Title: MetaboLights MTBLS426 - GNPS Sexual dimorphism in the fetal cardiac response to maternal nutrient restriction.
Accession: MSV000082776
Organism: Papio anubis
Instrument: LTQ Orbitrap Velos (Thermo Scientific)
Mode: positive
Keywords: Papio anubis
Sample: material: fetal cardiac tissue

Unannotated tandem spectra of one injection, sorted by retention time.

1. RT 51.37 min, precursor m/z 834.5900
(184.013,100)  (649.621,56)  (185.008,21)  (747.689,17)  (627.748,12)  (816.721,10)
(185.996,10)  (207.942,7)  (736.765,6)  (611.763,4)  (775.657,4)  (566.421,3)
(746.802,3)  (733.697,3)  (693.734,3)  (774.683,2)  (221.983,2)  (749.665,2)

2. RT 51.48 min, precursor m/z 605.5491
(605.550,100)  (95.085,35)  (109.101,24)  (265.253,18)  (97.101,17)  (123.117,13)
(135.117,10)  (121.101,10)  (111.117,10)  (267.268,7)  (149.132,7)  (247.242,6)
(137.132,6)  (151.148,4)  (107.085,4)  (163.148,3)  (165.164,3)  (93.070,3)

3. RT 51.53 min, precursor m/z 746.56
(184.041,100)  (622.639,28)  (185.011,24)  (621.657,10)  (362.290,9)  (186.029,7)
(385.375,3)  (728.738,2)

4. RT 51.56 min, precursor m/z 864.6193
(184.073,100)  (502.329,73)  (804.539,12)  (584.321,10)  (266.064,9)  (599.501,7)
(443.255,7)  (745.465,6)  (306.094,6)  (526.312,5)  (125.000,5)  (525.243,5)
(681.541,4)  (486.284,3)  (679.579,2)  (262.048,2)  (104.107,2)  (163.015,2)

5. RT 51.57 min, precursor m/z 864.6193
(502.424,100)  (679.694,97)  (804.662,78)  (806.738,43)  (584.469,36)  (805.715,18)
(599.664,12)  (568.534,11)  (846.842,11)  (653.675,10)  (184.058,8)  (752.835,6)
(540.677,5)  (681.569,4)  (266.081,4)  (832.820,4)  (723.795,3)  (749.727,3)

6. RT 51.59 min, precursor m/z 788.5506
(603.664,100)  (184.031,25)  (647.671,16)

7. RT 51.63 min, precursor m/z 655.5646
(371.274,100)  (341.326,74)  (297.319,25)  (203.097,22)  (215.133,19)  (315.333,18)
(581.565,18)  (267.299,17)  (201.152,16)  (145.021,15)  (185.069,13)  (173.126,13)
(187.170,12)  (159.017,12)  (387.345,11)  (161.100,11)  (353.392,11)  (255.145,11)

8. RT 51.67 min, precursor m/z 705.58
(184.073,100)  (185.077,28)  (186.078,11)

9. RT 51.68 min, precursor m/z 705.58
(184.024,100)  (185.025,31)  (687.742,14)  (186.018,11)

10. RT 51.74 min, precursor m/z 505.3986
(487.530,100)  (497.062,24)  (277.344,21)  (488.509,21)  (364.352,12)  (184.116,10)
(151.122,10)  (446.486,9)  (445.491,9)  (281.345,8)  (295.351,7)  (374.388,7)
(486.651,7)  (185.223,6)  (283.211,5)  (363.299,5)  (452.033,5)  (407.663,5)

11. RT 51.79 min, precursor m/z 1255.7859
(1237.999,100)  (1034.910,48)  (548.747,47)  (971.825,36)  (872.853,30)  (1075.053,24)
(766.885,22)  (591.685,22)  (927.287,19)  (1078.274,16)  (1052.684,16)  (1091.138,14)
(730.169,14)  (768.589,14)  (443.761,12)  (649.624,12)  (856.771,11)  (782.952,11)

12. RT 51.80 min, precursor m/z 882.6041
(822.673,100)  (795.609,95)  (864.800,54)  (765.871,50)  (824.849,48)  (183.969,47)
(850.933,40)  (627.739,38)  (603.579,35)  (823.622,35)  (697.870,34)  (784.805,29)
(699.715,24)  (866.489,23)  (500.445,23)  (583.617,22)  (602.424,20)  (855.839,18)

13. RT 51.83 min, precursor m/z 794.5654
(183.982,100)  (762.644,13)  (523.436,10)  (653.651,7)  (524.420,7)  (522.438,4)
(735.549,4)  (502.358,3)  (403.284,3)  (776.706,2)

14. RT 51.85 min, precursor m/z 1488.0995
(782.696,100)  (783.679,89)  (706.660,86)  (707.669,62)  (796.719,15)  (797.709,12)
(720.684,12)  (1430.071,9)  (721.687,8)  (965.766,5)  (966.786,4)  (889.766,4)
(744.638,4)  (890.810,3)  (745.725,3)

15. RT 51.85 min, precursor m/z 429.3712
(165.091,100)  (429.372,19)  (163.112,17)  (205.122,15)  (191.107,13)  (177.091,12)
(219.138,11)  (149.096,8)  (175.112,6)  (233.153,6)  (201.127,4)  (401.341,3)
(247.169,3)  (95.085,3)  (289.216,3)  (275.200,3)  (303.231,3)  (187.111,3)

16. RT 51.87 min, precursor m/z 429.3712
(165.045,100)  (411.485,26)  (205.117,22)  (163.090,21)  (401.448,19)  (219.212,12)
(341.118,9)  (233.239,6)  (191.167,6)  (175.057,6)  (359.293,5)  (177.051,5)
(303.247,5)  (201.229,5)  (317.373,5)  (275.318,5)  (373.449,4)  (189.141,4)

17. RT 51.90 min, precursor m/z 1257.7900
(966.870,100)  (1024.534,18)  (873.620,15)  (1239.700,15)  (657.603,14)  (745.106,10)
(1077.802,8)  (1241.005,7)  (1213.674,6)  (804.956,5)  (807.896,5)  (1028.713,5)
(897.848,5)  (770.624,4)  (1044.051,4)  (566.552,4)  (1240.388,4)  (550.812,3)

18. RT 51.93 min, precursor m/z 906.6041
(184.073,100)  (502.329,43)  (308.005,17)  (308.065,15)  (566.239,6)  (626.277,6)
(503.328,6)  (818.728,6)  (443.253,6)  (720.583,5)  (303.773,5)  (835.344,5)
(837.949,5)  (789.985,5)  (423.727,5)  (112.144,5)  (133.089,5)  (114.839,5)

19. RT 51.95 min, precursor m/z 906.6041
(846.644,100)  (848.702,72)  (502.457,50)  (847.622,21)  (888.832,21)  (891.403,16)
(626.484,15)  (627.883,11)  (737.515,11)  (889.908,9)  (504.455,8)  (308.156,8)
(603.644,8)  (503.523,8)  (184.039,6)  (606.727,5)  (429.254,5)  (613.850,4)

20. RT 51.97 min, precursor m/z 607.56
(266.303,100)  (265.249,83)  (267.273,61)  (268.271,29)  (248.260,25)  (589.753,25)
(533.725,21)  (532.705,20)  (323.403,16)  (151.131,13)  (149.141,10)  (551.566,9)
(138.117,8)  (249.308,8)  (152.090,8)  (135.080,8)  (137.097,7)  (136.095,7)

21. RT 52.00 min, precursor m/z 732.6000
(184.073,100)  (185.077,20)  (186.078,15)  (125.000,3)

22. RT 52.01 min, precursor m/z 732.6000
(183.995,100)  (185.008,35)  (186.009,23)  (714.629,17)  (187.008,4)

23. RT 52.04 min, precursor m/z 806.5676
(184.040,100)  (746.648,34)  (747.626,13)  (622.654,8)  (745.727,5)  (623.693,3)

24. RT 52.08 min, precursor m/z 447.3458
(289.138,100)  (141.087,86)  (307.247,39)  (85.093,26)  (99.053,20)  (148.972,9)
(429.499,4)  (287.853,3)  (431.229,3)  (167.047,2)

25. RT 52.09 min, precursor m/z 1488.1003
(782.636,100)  (706.642,72)  (796.670,13)  (720.641,10)  (965.707,6)  (1429.099,5)
(889.680,4)

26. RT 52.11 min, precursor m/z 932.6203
(874.737,100)  (914.771,77)  (912.030,52)  (815.810,32)  (850.948,30)  (872.710,20)
(628.747,19)  (770.525,17)  (908.101,16)  (627.847,16)  (629.748,16)  (921.782,15)
(897.099,14)  (900.796,14)  (733.706,13)  (780.397,13)  (907.137,12)  (828.416,11)

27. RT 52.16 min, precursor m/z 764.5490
(184.019,100)  (623.609,96)  (706.686,26)  (526.414,12)  (579.652,3)  (478.365,3)

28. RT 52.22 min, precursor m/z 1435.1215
(889.768,100)  (706.721,82)  (729.762,66)  (890.766,43)  (707.717,28)  (730.761,28)
(720.681,8)  (729.119,5)  (743.791,3)  (721.722,3)  (711.742,2)  (809.802,2)
(912.862,2)

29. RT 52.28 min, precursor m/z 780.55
(184.019,100)  (720.680,17)  (721.635,16)  (639.815,5)  (597.654,4)  (596.669,3)
(719.903,2)

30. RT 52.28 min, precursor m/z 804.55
(146.982,100)  (621.485,96)  (184.073,94)  (599.503,46)  (745.478,12)  (465.237,8)
(263.237,4)  (95.085,3)  (804.548,3)  (125.000,3)  (185.077,2)  (502.329,2)

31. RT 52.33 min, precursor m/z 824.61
(184.017,100)  (185.022,24)  (639.736,15)  (186.034,10)  (707.659,10)  (683.755,4)
(824.619,3)  (641.766,3)  (765.662,2)  (586.596,2)  (806.671,2)  (706.659,2)

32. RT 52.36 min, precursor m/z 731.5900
(184.055,100)  (185.083,33)  (713.828,17)  (186.072,11)

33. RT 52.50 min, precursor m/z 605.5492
(605.551,100)  (95.085,34)  (109.101,24)  (97.101,17)  (265.253,17)  (123.117,11)
(135.117,10)  (121.101,9)  (111.117,9)  (267.268,7)  (149.132,6)  (247.242,6)
(137.133,6)  (107.086,3)  (163.148,3)  (151.148,3)  (165.164,3)  (93.070,3)

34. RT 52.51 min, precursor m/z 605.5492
(265.255,100)  (321.315,40)  (267.244,34)  (531.643,23)  (247.250,20)  (249.268,10)
(151.162,9)  (135.071,8)  (149.070,7)  (165.092,6)  (163.165,6)  (137.033,6)
(549.669,6)  (303.330,5)  (323.385,3)  (177.111,3)  (237.187,3)  (195.142,3)

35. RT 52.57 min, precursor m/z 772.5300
(388.330,100)  (385.347,31)  (754.656,14)  (184.031,11)  (631.586,5)  (185.031,2)
(290.300,2)

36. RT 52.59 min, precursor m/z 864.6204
(733.713,100)  (679.683,93)  (806.732,67)  (732.712,21)  (651.712,19)  (805.738,15)
(804.776,4)  (681.737,3)  (184.204,3)  (752.794,2)  (502.553,2)

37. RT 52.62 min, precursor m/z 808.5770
(184.007,100)  (184.977,23)  (185.988,10)  (611.626,4)

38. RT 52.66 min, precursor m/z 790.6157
(605.706,100)  (184.078,71)  (649.685,15)  (732.727,14)  (526.487,9)  (504.516,2)
(606.359,2)  (692.638,2)

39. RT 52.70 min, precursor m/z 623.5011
(623.504,100)  (95.085,94)  (91.054,77)  (131.086,73)  (109.101,64)  (119.085,57)
(105.070,55)  (93.070,53)  (117.070,52)  (145.101,49)  (133.101,35)  (107.085,30)
(123.117,28)  (159.117,27)  (129.070,27)  (143.086,23)  (239.237,22)  (121.101,21)

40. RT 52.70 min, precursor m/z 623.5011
(313.314,100)  (239.224,19)  (367.416,15)  (171.068,14)  (169.058,13)  (185.104,12)
(159.068,11)  (183.102,10)  (197.104,10)  (199.100,10)  (201.144,10)  (211.111,10)
(145.059,10)  (213.156,9)  (157.045,9)  (173.108,9)  (181.083,8)  (143.031,8)

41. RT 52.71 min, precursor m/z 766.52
(625.658,100)  (184.032,45)  (624.697,24)  (623.680,9)  (185.033,8)  (525.440,2)

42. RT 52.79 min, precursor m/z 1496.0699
(764.684,100)  (732.686,94)  (746.719,13)  (778.841,10)  (1437.191,8)  (790.791,7)
(947.770,6)  (915.735,4)  (706.827,3)  (782.800,3)  (733.379,2)  (714.773,2)

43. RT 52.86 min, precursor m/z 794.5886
(183.996,100)  (762.643,48)  (526.411,35)  (527.438,15)  (609.768,12)  (653.742,11)
(478.409,10)  (184.971,8)  (607.591,6)  (514.356,5)  (185.996,5)  (361.263,3)
(479.468,3)  (776.719,3)  (403.230,3)  (611.631,3)  (608.768,2)  (761.227,2)

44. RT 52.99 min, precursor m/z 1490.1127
(758.696,100)  (732.663,92)  (759.675,83)  (733.665,67)  (772.693,14)  (746.689,12)
(773.702,11)  (747.691,10)  (1432.163,8)  (941.862,6)  (915.707,6)  (916.748,5)
(942.867,4)  (1431.156,2)

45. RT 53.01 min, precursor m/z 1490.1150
(758.713,100)  (732.696,88)  (746.723,14)  (772.730,13)  (1431.183,6)  (941.793,6)
(915.846,5)  (783.750,3)  (706.745,2)

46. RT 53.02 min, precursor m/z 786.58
(184.073,100)  (185.077,31)  (186.078,31)  (645.485,10)  (187.081,6)  (125.000,4)
(623.504,3)  (164.008,3)  (120.966,3)

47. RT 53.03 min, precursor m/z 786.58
(184.035,100)  (743.638,52)  (645.666,44)  (185.050,35)  (186.046,25)  (727.682,7)
(187.022,5)  (663.753,4)

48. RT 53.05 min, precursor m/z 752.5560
(184.020,100)  (611.660,34)  (526.460,10)  (692.639,5)  (392.456,4)  (693.628,4)
(466.426,2)

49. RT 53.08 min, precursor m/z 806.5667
(184.044,100)  (746.691,62)  (747.663,18)  (622.671,11)  (745.750,6)  (623.663,4)

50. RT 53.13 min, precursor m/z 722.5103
(364.359,100)  (359.358,31)  (704.662,15)  (362.397,7)  (598.664,5)  (597.658,4)
(581.635,3)  (266.305,2)  (361.399,2)

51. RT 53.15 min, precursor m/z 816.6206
(631.656,100)  (184.000,36)  (718.594,22)  (675.631,12)  (630.678,7)  (758.651,7)
(629.761,5)  (605.689,5)  (798.849,3)  (552.483,3)

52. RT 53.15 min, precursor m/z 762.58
(184.073,100)  (185.077,38)  (186.078,37)  (187.081,8)  (125.000,4)

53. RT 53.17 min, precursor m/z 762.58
(184.029,100)  (185.033,38)  (186.026,35)  (187.037,7)  (703.597,2)

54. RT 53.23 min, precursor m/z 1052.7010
(1034.976,100)  (548.704,56)  (872.886,19)  (890.920,17)  (566.780,13)  (710.755,6)
(728.766,6)  (890.174,4)  (960.885,2)

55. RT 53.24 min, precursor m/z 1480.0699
(759.741,100)  (721.775,67)  (760.766,62)  (720.683,52)  (758.712,47)  (722.729,37)
(735.781,14)  (773.739,14)  (1421.370,11)  (734.814,10)  (774.903,9)  (942.875,6)
(946.002,5)  (736.771,5)  (943.869,4)  (772.770,4)  (740.903,4)  (904.762,3)

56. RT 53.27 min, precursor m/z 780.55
(597.485,100)  (146.982,64)  (721.478,53)  (575.504,36)  (780.551,29)  (184.073,12)
(465.238,4)

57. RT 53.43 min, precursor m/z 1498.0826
(758.667,100)  (740.710,94)  (772.771,10)  (754.724,7)  (690.723,6)  (941.691,6)
(923.930,4)  (1439.290,3)  (822.949,3)  (784.810,3)  (766.883,3)  (843.638,3)
(732.811,3)  (741.593,3)

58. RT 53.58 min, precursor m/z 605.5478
(605.551,100)  (95.085,30)  (109.101,22)  (265.252,18)  (97.101,16)  (135.117,14)
(121.101,13)  (123.117,12)  (111.117,11)  (149.132,7)  (267.268,7)  (247.242,7)
(137.132,5)  (151.148,4)  (93.070,4)  (107.085,4)  (165.164,4)  (153.127,3)

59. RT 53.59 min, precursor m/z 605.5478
(265.209,100)  (531.606,20)  (247.232,17)  (321.312,16)  (135.013,8)  (151.118,7)
(149.043,7)  (137.022,6)  (249.307,6)  (165.136,6)  (549.642,5)  (153.122,4)
(323.375,4)  (163.132,4)  (341.332,3)  (177.101,3)  (193.194,2)

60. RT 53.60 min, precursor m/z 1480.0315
(759.755,100)  (721.758,87)  (722.800,76)  (761.719,73)  (760.673,64)  (723.817,52)
(600.714,47)  (740.778,44)  (741.701,40)  (742.736,39)  (758.802,37)  (720.769,33)
(599.833,31)  (775.847,21)  (601.679,20)  (762.788,15)  (740.075,13)  (724.792,13)

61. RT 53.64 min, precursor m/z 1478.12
(758.723,100)  (720.690,89)  (772.732,15)  (734.708,13)  (941.701,6)  (1419.238,6)
(903.766,5)

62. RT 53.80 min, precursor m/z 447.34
(289.120,100)  (141.064,83)  (307.187,37)  (85.077,28)  (99.052,19)  (149.007,8)
(429.517,3)  (431.252,3)

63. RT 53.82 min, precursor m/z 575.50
(263.212,100)  (319.284,85)  (239.198,61)  (501.552,24)  (245.217,20)  (163.066,17)
(175.093,15)  (137.049,11)  (161.098,11)  (177.129,10)  (149.080,10)  (519.551,10)
(221.188,10)  (135.042,10)  (123.010,9)  (147.064,9)  (301.268,8)  (189.120,8)

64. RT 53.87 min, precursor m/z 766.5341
(625.519,100)  (184.073,88)  (339.289,67)  (95.085,20)  (119.085,13)  (109.101,13)
(203.179,13)  (121.101,12)  (265.252,11)  (91.054,11)  (133.101,10)  (105.070,10)
(135.117,9)  (93.070,9)  (330.279,9)  (131.085,8)  (107.085,7)  (117.070,7)

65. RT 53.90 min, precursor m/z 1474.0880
(784.759,100)  (690.733,74)  (798.803,14)  (704.747,10)  (967.819,9)  (1415.395,6)
(873.828,3)

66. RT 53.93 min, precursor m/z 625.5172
(339.289,100)  (95.085,75)  (91.054,53)  (119.085,52)  (121.101,48)  (109.101,42)
(93.070,40)  (105.070,39)  (135.117,37)  (133.101,37)  (625.519,34)  (131.086,30)
(203.179,26)  (107.085,26)  (97.101,26)  (117.070,22)  (123.117,20)  (149.132,20)

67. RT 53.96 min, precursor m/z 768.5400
(627.687,100)  (183.999,17)  (626.802,17)  (709.631,12)  (625.695,8)  (670.657,5)
(750.829,2)  (585.669,2)

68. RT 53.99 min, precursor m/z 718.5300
(577.681,100)  (576.719,30)  (184.050,13)  (575.708,11)

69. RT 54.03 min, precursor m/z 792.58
(184.053,100)  (651.679,18)  (184.981,17)  (551.484,10)  (650.716,6)  (550.472,5)
(186.001,2)

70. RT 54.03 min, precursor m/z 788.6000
(184.073,100)  (185.077,38)  (186.078,25)  (125.000,8)  (120.966,4)  (164.009,4)
(187.081,3)  (647.503,3)  (98.984,2)

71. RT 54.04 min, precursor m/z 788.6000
(184.024,100)  (647.638,77)  (745.617,73)  (185.000,36)  (186.003,27)  (665.651,5)
(187.017,4)

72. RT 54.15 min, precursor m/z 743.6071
(603.647,100)  (184.022,48)  (602.660,16)  (601.667,9)  (184.997,5)  (726.739,5)

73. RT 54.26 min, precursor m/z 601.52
(265.258,100)  (319.286,76)  (263.254,66)  (527.566,31)  (321.367,23)  (247.243,18)
(149.055,17)  (245.228,17)  (163.123,14)  (177.166,14)  (135.034,13)  (545.609,12)
(175.091,11)  (313.311,11)  (161.058,10)  (301.308,8)  (189.153,7)  (147.050,7)

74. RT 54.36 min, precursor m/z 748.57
(184.034,100)  (624.663,36)  (185.005,25)  (186.088,9)  (623.698,6)  (388.411,5)
(730.823,3)  (390.383,3)  (364.404,2)
